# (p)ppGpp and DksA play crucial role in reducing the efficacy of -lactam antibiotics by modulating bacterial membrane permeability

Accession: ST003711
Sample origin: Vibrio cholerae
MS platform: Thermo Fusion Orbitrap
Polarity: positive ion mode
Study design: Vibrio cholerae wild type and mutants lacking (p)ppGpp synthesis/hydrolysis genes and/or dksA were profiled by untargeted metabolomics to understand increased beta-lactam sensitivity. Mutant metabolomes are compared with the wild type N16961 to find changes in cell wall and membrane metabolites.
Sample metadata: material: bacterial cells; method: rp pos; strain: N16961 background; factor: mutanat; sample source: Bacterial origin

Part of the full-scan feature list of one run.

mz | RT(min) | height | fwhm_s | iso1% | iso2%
250.201 | 0.16 | 4.1e3 | 12 | - | -
292.220 | 0.16 | 2.9e3 | 14 | - | -
112.076 | 0.19 | 4.1e3 | 23 | - | -
266.978 | 0.19 | 3.5e3 | 12 | - | -
272.230 | 0.19 | 3.3e3 | 25 | - | -
373.081 | 0.22 | 5.4e3 | 27 | - | -
113.023 | 0.22 | 5.0e3 | 23 | - | -
229.180 | 0.22 | 4.6e3 | 19 | - | -
137.060 | 0.25 | 6.1e3 | 25 | - | -
88.039 | 0.25 | 4.3e3 | 16 | - | -
81.053 | 0.25 | 4.1e3 | 16 | - | -
253.180 | 0.25 | 3.0e3 | 14 | - | -
267.196 | 0.31 | 4.3e3 | 18 | - | -
217.159 | 0.31 | 3.1e3 | 12 | - | -
211.133 | 0.34 | 5.1e3 | 27 | - | -
100.112 | 0.34 | 4.6e3 | 16 | - | -
195.967 | 0.34 | 4.2e3 | 21 | - | -
131.951 | 0.37 | 5.1e3 | 21 | - | -
234.952 | 0.37 | 4.1e3 | 16 | - | -
175.111 | 0.37 | 3.6e3 | 18 | - | -
194.147 | 0.37 | 3.5e3 | 21 | - | -
95.061 | 0.37 | 3.2e3 | 19 | - | -
206.198 | 0.37 | 3.0e3 | 14 | - | -
171.102 | 0.40 | 7.2e3 | 25 | - | -
159.113 | 0.40 | 3.8e3 | 11 | - | -
160.097 | 0.40 | 3.7e3 | 7 | - | -
293.288 | 0.40 | 3.6e3 | 12 | - | -
286.282 | 0.43 | 4.7e3 | 11 | - | -
136.120 | 0.43 | 4.5e3 | 11 | - | -
104.079 | 0.43 | 3.9e3 | 19 | - | -
219.211 | 0.43 | 3.9e3 | 16 | - | -
306.243 | 0.43 | 3.2e3 | 14 | - | -
183.101 | 0.46 | 9.6e3 | 9 | - | -
100.076 | 0.46 | 4.6e3 | 18 | - | -
394.347 | 0.46 | 4.3e3 | 11 | - | -
145.086 | 0.46 | 4.1e3 | 23 | - | -
431.068 | 0.49 | 5.9e3 | 12 | - | -
207.211 | 0.49 | 4.1e3 | 14 | - | -
205.122 | 0.52 | 4.8e3 | 28 | - | -
125.986 | 0.55 | 4.6e4 | 5 | - | -
166.986 | 0.55 | 3.0e4 | 5 | - | -
301.141 | 0.60 | 3.8e4 | 7 | - | -
175.109 | 0.60 | 3.4e4 | 5 | - | -
185.115 | 0.60 | 3.1e4 | 7 | - | -
441.298 | 0.60 | 2.7e4 | 7 | - | -
225.183 | 0.60 | 2.1e4 | 16 | - | -
184.058 | 0.60 | 1.9e4 | 11 | - | -
237.183 | 0.60 | 1.3e4 | 7 | - | -
156.077 | 0.66 | 3.8e4 | 7 | - | -
225.016 | 0.69 | 4.1e4 | 7 | - | -
127.039 | 0.69 | 3.2e4 | 14 | - | -
150.112 | 0.69 | 2.3e4 | 11 | - | -
118.086 | 0.72 | 5.0e4 | 5 | - | -
360.069 | 0.72 | 3.5e4 | 7 | - | -
131.034 | 0.72 | 2.8e4 | 5 | - | -
85.029 | 0.72 | 1.9e4 | 12 | - | -
169.159 | 0.72 | 1.3e4 | 401 | - | -
132.066 | 0.75 | 9.8e3 | 53 | - | -
374.103 | 0.75 | 8.7e3 | 19 | - | -
257.074 | 0.78 | 3.1e4 | 5 | - | -
115.037 | 0.78 | 2.0e4 | 21 | - | -
207.098 | 0.78 | 2.0e4 | 7 | - | -
405.010 | 0.78 | 1.5e4 | 19 | - | -
260.053 | 0.78 | 1.3e4 | 9 | - | -
114.055 | 0.78 | 1.3e4 | 19 | - | -
113.023 | 0.78 | 8.9e3 | 28 | - | -
70.065 | 0.81 | 4.4e4 | 5 | - | -
145.050 | 0.81 | 4.1e4 | 9 | - | -
276.119 | 0.81 | 3.8e4 | 7 | - | -
186.076 | 0.81 | 3.7e4 | 9 | - | -
262.103 | 0.81 | 3.5e4 | 9 | - | -
429.090 | 0.81 | 2.7e4 | 14 | - | -
173.092 | 0.81 | 2.2e4 | 7 | - | -
163.060 | 0.81 | 2.0e4 | 9 | - | -
220.082 | 0.81 | 1.2e4 | 9 | - | -
248.125 | 0.81 | 1.1e4 | 7 | - | -
191.103 | 0.81 | 1.1e4 | 9 | - | -
100.076 | 0.81 | 1.1e4 | 14 | - | -
146.081 | 0.81 | 8.8e3 | 14 | - | -
119.018 | 0.81 | 8.0e3 | 11 | - | -
158.081 | 0.81 | 6.9e3 | 28 | - | -
129.066 | 0.81 | 5.9e3 | 50 | - | -
543.132 | 0.84 | 2.8e4 | 7 | - | -
217.118 | 0.84 | 2.1e4 | 5 | - | -
97.029 | 0.84 | 1.5e4 | 23 | - | -
206.066 | 0.84 | 1.0e4 | 14 | - | -
255.145 | 0.84 | 8.7e3 | 11 | - | -
630.071 | 0.87 | 4.0e4 | 14 | - | -
194.118 | 0.87 | 1.9e4 | 37 | - | -
346.041 | 0.87 | 1.5e4 | 7 | - | -
582.061 | 0.87 | 1.4e4 | 12 | - | -
237.079 | 0.90 | 1.4e4 | 25 | - | -
255.172 | 0.90 | 5.6e3 | 7 | - | -
225.184 | 0.90 | 4.7e3 | 43 | - | -
178.993 | 0.93 | 2.4e4 | 11 | - | -
403.128 | 0.93 | 2.0e4 | 51 | - | -
652.053 | 0.93 | 8.9e3 | 14 | - | -
341.003 | 0.96 | 4.7e4 | 51 | - | -
306.997 | 0.96 | 2.8e4 | 9 | - | -
362.985 | 0.96 | 2.3e4 | 48 | - | -
